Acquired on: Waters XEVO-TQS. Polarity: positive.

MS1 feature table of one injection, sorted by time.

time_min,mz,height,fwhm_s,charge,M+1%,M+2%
11.71,348.519,2.3e6,45,-,-,-
11.71,200.253,1.6e6,61,-,-,-
11.71,162.225,1.6e6,49,-,-,-
11.71,336.932,1.5e6,71,-,-,-
11.71,422.520,1.3e6,30,-,-,-
11.71,423.224,1.0e6,42,-,-,-
11.71,337.316,9.9e5,45,-,-,-
11.76,180.599,6.7e6,147,-,-,-
11.76,157.743,5.5e6,87,-,-,-
11.76,97.817,3.6e6,96,-,-,-
11.76,199.165,3.3e6,99,-,-,-
11.76,140.713,2.3e6,83,-,-,-
11.76,182.263,2.0e6,33,-,-,-
11.76,118.945,1.5e6,36,-,-,-
11.76,180.471,1.5e6,80,-,-,-
11.76,123.619,1.4e6,52,-,-,-
11.76,359.018,1.4e6,17,-,-,-
11.76,119.201,1.4e6,25,-,-,-
11.76,99.098,1.1e6,30,-,-,-
11.81,157.615,4.9e6,83,-,-,-
11.81,158.319,3.7e6,80,-,-,-
11.81,138.600,3.6e6,52,-,-,-
11.81,97.625,2.9e6,47,-,-,-
11.81,199.933,2.4e6,52,-,-,-
11.81,140.457,2.2e6,87,-,-,-
11.81,140.841,2.2e6,77,-,-,-
11.81,141.033,2.2e6,172,-,-,-
11.81,161.777,2.2e6,79,-,-,-
11.81,199.997,2.1e6,68,-,-,-
11.81,140.969,1.9e6,140,-,-,-
11.81,181.879,1.9e6,131,-,-,-
11.81,135.847,1.8e6,45,-,-,-
11.81,118.881,1.6e6,45,-,-,-
11.81,135.655,1.5e6,39,-,-,-
11.81,162.097,1.5e6,106,-,-,-
11.81,119.265,1.4e6,22,-,-,-
11.81,198.525,1.2e6,93,-,-,-
11.87,157.999,7.4e6,77,-,-,-
11.87,199.101,3.2e6,99,-,-,-
11.87,395.506,2.7e6,19,-,-,-
11.87,139.305,2.6e6,106,-,-,-
11.87,140.777,2.1e6,77,-,-,-
11.87,256.014,1.9e6,39,-,-,-
11.87,161.841,1.7e6,131,-,-,-
11.87,255.502,1.5e6,44,-,-,-
11.87,349.031,1.5e6,83,-,-,-
11.87,139.369,1.4e6,39,-,-,-
11.87,150.189,1.0e6,16,-,-,-
11.92,158.127,6.4e6,55,-,-,-
11.92,157.807,6.0e6,74,-,-,-
11.92,181.367,5.9e6,99,-,-,-
11.92,198.909,3.3e6,58,-,-,-
11.92,198.781,3.2e6,109,-,-,-
11.92,297.818,2.9e6,42,-,-,-
11.92,298.138,2.4e6,99,-,-,-
11.92,199.357,2.4e6,109,-,-,-
11.92,181.943,2.2e6,96,-,-,-
11.92,256.718,2.1e6,93,-,-,-
11.92,257.103,2.0e6,68,-,-,-
11.92,255.822,1.9e6,58,-,-,-
11.92,337.060,1.8e6,120,-,-,-
11.92,214.018,1.7e6,28,-,-,-
11.92,297.434,1.7e6,28,-,-,-
11.92,305.052,1.6e6,108,-,-,-
11.92,333.603,1.5e6,100,-,-,-
11.92,256.142,1.5e6,93,-,-,-
11.92,200.317,1.4e6,49,-,-,-
11.92,164.081,1.2e6,23,-,-,-
11.97,158.191,6.2e6,90,-,-,-
11.97,98.074,3.6e6,71,-,-,-
11.97,199.037,3.5e6,55,-,-,-
11.97,297.754,3.4e6,28,-,-,-
11.97,298.010,3.2e6,58,-,-,-
11.97,138.792,3.1e6,76,-,-,-
11.97,256.847,2.5e6,45,-,-,-
11.97,303.772,2.4e6,68,-,-,-
11.97,348.583,2.4e6,38,-,-,-
11.97,139.433,2.3e6,64,-,-,-
11.97,200.125,2.2e6,85,-,-,-
11.97,199.805,2.2e6,93,-,-,-
11.97,279.381,1.8e6,19,-,-,-
11.97,396.018,1.8e6,19,-,-,-
11.97,162.161,1.6e6,52,-,-,-
11.97,305.244,1.4e6,87,-,-,-
11.97,119.329,1.3e6,19,-,-,-
11.97,140.585,1.3e6,35,-,-,-
12.03,158.063,6.7e6,102,-,-,-
12.03,157.679,5.8e6,80,-,-,-
12.03,97.881,4.5e6,58,-,-,-
12.03,97.945,3.3e6,83,-,-,-
12.03,198.717,3.3e6,52,-,-,-
12.03,138.857,3.0e6,121,-,-,-
12.03,179.126,2.7e6,112,-,-,-
12.03,255.886,2.2e6,35,-,-,-
12.03,198.589,2.2e6,106,-,-,-
12.03,297.562,2.2e6,44,-,-,-
12.03,297.498,2.0e6,106,-,-,-
12.03,141.994,1.5e6,25,-,-,-
12.08,140.393,5.9e6,96,-,-,-
12.08,157.871,5.6e6,93,-,-,-
12.08,98.202,3.2e6,80,-,-,-
12.08,181.431,3.0e6,90,-,-,-
12.08,298.074,2.9e6,93,-,-,-
12.08,198.653,2.6e6,80,-,-,-
12.08,298.266,2.4e6,28,-,-,-
12.08,164.850,1.8e6,109,-,-,-
12.08,182.071,1.8e6,51,-,-,-
12.08,255.950,1.8e6,63,-,-,-
12.08,163.825,1.2e6,22,-,-,-
12.13,157.935,6.6e6,90,-,-,-
12.13,139.049,4.1e6,90,-,-,-
12.13,138.728,3.1e6,54,-,-,-
12.13,178.806,2.7e6,80,-,-,-
12.13,141.161,2.6e6,109,-,-,-
12.13,98.266,2.5e6,112,-,-,-
12.13,178.934,2.4e6,226,-,-,-
12.13,199.677,2.3e6,68,-,-,-
12.13,178.678,2.2e6,131,-,-,-
12.13,135.783,1.8e6,68,-,-,-
12.13,141.289,1.7e6,44,-,-,-
12.13,348.711,1.7e6,55,-,-,-
12.13,257.231,1.4e6,28,-,-,-
12.13,358.825,1.4e6,41,-,-,-
12.18,138.985,3.8e6,68,-,-,-
12.18,297.882,2.6e6,93,-,-,-
12.18,178.870,2.5e6,71,-,-,-
12.18,179.254,2.5e6,121,-,-,-
12.18,138.664,2.4e6,55,-,-,-
12.18,256.590,2.1e6,44,-,-,-
12.18,135.975,1.9e6,121,-,-,-
12.18,256.078,1.8e6,71,-,-,-
12.18,255.758,1.7e6,74,-,-,-
12.18,246.860,1.4e6,35,-,-,-
12.24,199.293,3.8e6,49,-,-,-
12.24,139.177,3.4e6,93,-,-,-
12.24,141.225,2.4e6,109,-,-,-
12.24,199.741,2.3e6,83,-,-,-
12.24,256.783,2.2e6,77,-,-,-
12.24,135.719,2.1e6,87,-,-,-
12.24,297.626,2.1e6,90,-,-,-
12.24,257.039,2.1e6,90,-,-,-
12.24,161.969,1.8e6,93,-,-,-
12.24,140.649,1.7e6,38,-,-,-
12.29,98.009,4.2e6,61,-,-,-
12.29,98.138,3.7e6,96,-,-,-
12.29,97.753,3.4e6,90,-,-,-
12.29,297.690,2.6e6,137,-,-,-
12.29,158.383,2.3e6,105,-,-,-
12.29,178.742,2.2e6,124,-,-,-
12.29,200.189,2.1e6,162,-,-,-
12.29,421.560,1.3e6,22,-,-,-
12.29,256.270,1.3e6,16,-,-,-
12.29,200.381,1.3e6,32,-,-,-
12.29,337.188,1.3e6,25,-,-,-
12.29,180.087,1.2e6,25,-,-,-
12.34,140.905,2.4e6,93,-,-,-
12.34,256.462,2.4e6,41,-,-,-
12.34,136.360,1.9e6,16,-,-,-
12.34,118.945,1.7e6,28,-,-,-
12.34,119.009,1.7e6,47,-,-,-
12.34,358.761,1.6e6,41,-,-,-
12.34,161.713,1.2e6,41,-,-,-
12.39,158.255,4.2e6,106,-,-,-
12.39,297.946,3.4e6,54,-,-,-
12.39,139.241,3.2e6,89,-,-,-
12.39,97.689,3.0e6,128,-,-,-
12.39,360.874,2.2e6,153,-,-,-
12.39,349.095,1.9e6,54,-,-,-
12.39,219.011,1.8e6,16,-,-,-
12.39,164.978,1.8e6,118,-,-,-
12.39,255.630,1.6e6,57,-,-,-
12.39,218.883,1.5e6,13,-,-,-
12.39,124.964,1.5e6,22,-,-,-
12.39,422.648,1.5e6,41,-,-,-
12.39,247.052,1.4e6,28,-,-,-
12.39,256.526,1.4e6,44,-,-,-
12.39,466.241,1.2e6,22,-,-,-
12.45,331.747,3.0e6,134,-,-,-
12.45,118.497,2.6e6,35,-,-,-
12.45,119.073,1.7e6,16,-,-,-
12.45,218.755,1.6e6,19,-,-,-
12.50,157.551,3.3e6,121,-,-,-
12.50,136.232,3.1e6,80,-,-,-
12.50,256.975,2.1e6,102,-,-,-
12.50,361.002,2.1e6,130,-,-,-
12.50,361.194,1.8e6,152,-,-,-
12.50,165.234,1.7e6,32,-,-,-
12.50,143.850,1.3e6,28,-,-,-
12.50,414.582,1.2e6,22,-,-,-
12.55,255.694,2.7e6,22,-,-,-
12.55,124.323,2.4e6,115,-,-,-
12.55,348.775,2.1e6,22,-,-,-
12.55,348.903,1.8e6,109,-,-,-
12.55,162.033,1.8e6,137,-,-,-
12.61,360.810,2.3e6,82,-,-,-
12.61,200.317,1.5e6,28,-,-,-
12.61,164.658,1.2e6,38,-,-,-
12.66,465.793,1.2e6,22,-,-,-
12.71,179.190,2.6e6,22,-,-,-
12.71,298.202,2.5e6,112,-,-,-
